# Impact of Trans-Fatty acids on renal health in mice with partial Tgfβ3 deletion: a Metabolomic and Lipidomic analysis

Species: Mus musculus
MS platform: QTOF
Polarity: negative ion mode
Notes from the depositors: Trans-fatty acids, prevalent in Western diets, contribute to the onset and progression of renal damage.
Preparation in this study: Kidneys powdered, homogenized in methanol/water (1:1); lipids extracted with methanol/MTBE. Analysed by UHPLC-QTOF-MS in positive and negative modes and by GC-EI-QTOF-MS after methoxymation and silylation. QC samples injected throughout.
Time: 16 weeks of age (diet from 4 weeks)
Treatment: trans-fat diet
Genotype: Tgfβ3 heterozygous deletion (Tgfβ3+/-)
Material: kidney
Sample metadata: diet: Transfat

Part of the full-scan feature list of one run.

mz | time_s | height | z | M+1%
850.562 | 831 | 1.9e5 | 1 | 45
883.534 | 831 | 3.6e4 | 1 | 51
1044.932 | 831 | 8.6e3 | - | -
720.496 | 832 | 3.5e3 | - | -
884.436 | 833 | 3.7e3 | 1 | 43
738.510 | 834 | 2.7e5 | 1 | 40
806.496 | 834 | 1.9e4 | 1 | 49
874.482 | 834 | 5.1e3 | 1 | 49
883.430 | 835 | 3.4e3 | - | -
903.114 | 838 | 4.4e3 | - | -
828.095 | 839 | 3.6e3 | - | -
834.565 | 840 | 3.5e4 | - | -
773.533 | 840 | 6.1e3 | 1 | 63
206.973 | 841 | 1.2e4 | - | -
805.570 | 842 | 5.4e3 | - | -
904.112 | 842 | 3.8e3 | - | -
802.563 | 843 | 2.3e5 | 1 | 42
826.562 | 843 | 2.2e5 | 1 | 44
835.566 | 843 | 1.8e4 | - | -
895.550 | 843 | 6.2e3 | - | -
870.547 | 845 | 1.4e4 | 1 | 50
894.547 | 846 | 1.3e4 | - | -
192.993 | 846 | 6.8e3 | - | -
902.113 | 846 | 5.7e3 | - | -
938.534 | 847 | 3.5e3 | 1 | 61
162.983 | 849 | 9.3e3 | - | -
782.497 | 851 | 1.8e4 | 1 | 43
770.513 | 854 | 2.1e4 | - | -
721.502 | 855 | 1.1e4 | - | -
810.563 | 855 | 8.3e3 | - | -
843.540 | 855 | 5.4e3 | - | -
786.564 | 855 | 4.2e3 | - | -
771.516 | 857 | 1.5e4 | 1 | 34
856.510 | 857 | 6.4e3 | - | -
811.567 | 858 | 4.3e3 | - | -
788.524 | 859 | 8.0e4 | 1 | 48
690.507 | 862 | 3.9e3 | 1 | 42
775.597 | 863 | 1.3e4 | 1 | 52
740.524 | 867 | 5.4e4 | 1 | 41
149.008 | 868 | 7.4e3 | - | -
860.580 | 868 | 6.7e3 | 1 | 63
876.575 | 870 | 1.7e4 | 1 | 54
909.446 | 870 | 5.3e3 | - | -
764.526 | 872 | 4.8e5 | 1 | 44
718.537 | 872 | 5.5e3 | 1 | 41
778.563 | 873 | 3.0e5 | 1 | 41
846.547 | 873 | 1.6e4 | 1 | 48
900.498 | 873 | 7.6e3 | 1 | 49
910.451 | 873 | 6.7e3 | 1 | 45
914.534 | 873 | 4.2e3 | 1 | 53
832.511 | 874 | 3.2e4 | 1 | 49
781.569 | 874 | 5.2e3 | - | -
746.514 | 884 | 7.3e4 | - | -
814.500 | 884 | 5.4e3 | - | -
815.504 | 884 | 4.9e3 | - | -
828.577 | 885 | 9.7e4 | 1 | 47
896.562 | 886 | 6.9e3 | 1 | 46
752.524 | 886 | 4.7e3 | 1 | 49
852.577 | 887 | 1.1e5 | 1 | 46
920.562 | 887 | 7.3e3 | 1 | 54
747.518 | 888 | 8.0e4 | - | -
763.568 | 888 | 7.1e3 | - | -
869.554 | 888 | 4.5e3 | - | -
808.513 | 889 | 3.9e4 | 1 | 46
830.502 | 889 | 3.4e3 | - | -
909.548 | 890 | 9.4e3 | 1 | 60
762.565 | 891 | 1.8e4 | - | -
722.514 | 894 | 1.2e5 | 1 | 43
790.507 | 894 | 8.8e3 | 1 | 46
784.512 | 894 | 5.2e3 | 1 | 54
861.551 | 895 | 1.1e4 | 1 | 50
716.523 | 897 | 1.8e4 | 1 | 41
698.513 | 897 | 1.3e4 | 1 | 45
810.558 | 898 | 1.0e4 | - | -
885.551 | 901 | 1.6e5 | 1 | 47
953.535 | 902 | 6.9e3 | 1 | 63
811.565 | 902 | 4.7e3 | - | -
836.583 | 903 | 2.5e5 | 1 | 48
904.568 | 904 | 1.4e4 | 1 | 51
807.585 | 905 | 5.7e3 | - | -
801.611 | 906 | 4.7e3 | - | -
972.554 | 906 | 3.7e3 | - | -
940.549 | 907 | 4.1e3 | 1 | 52
804.578 | 908 | 2.4e5 | 1 | 43
872.563 | 908 | 1.4e4 | 1 | 49
225.026 | 909 | 4.8e3 | - | -
772.530 | 919 | 1.4e5 | 1 | 46
908.504 | 919 | 3.5e3 | 1 | 54
812.581 | 920 | 3.3e4 | 1 | 48
840.516 | 921 | 1.0e4 | 1 | 58
760.515 | 921 | 4.5e3 | 1 | 47
861.578 | 923 | 5.2e3 | - | -
788.581 | 927 | 2.2e4 | 1 | 46
724.528 | 927 | 1.5e4 | 1 | 45
790.540 | 928 | 5.6e4 | 1 | 48
860.580 | 928 | 9.0e3 | - | -
858.526 | 928 | 5.0e3 | 1 | 58
748.530 | 930 | 1.3e5 | 1 | 41
816.516 | 930 | 9.7e3 | 1 | 46
742.540 | 932 | 5.3e4 | 1 | 42
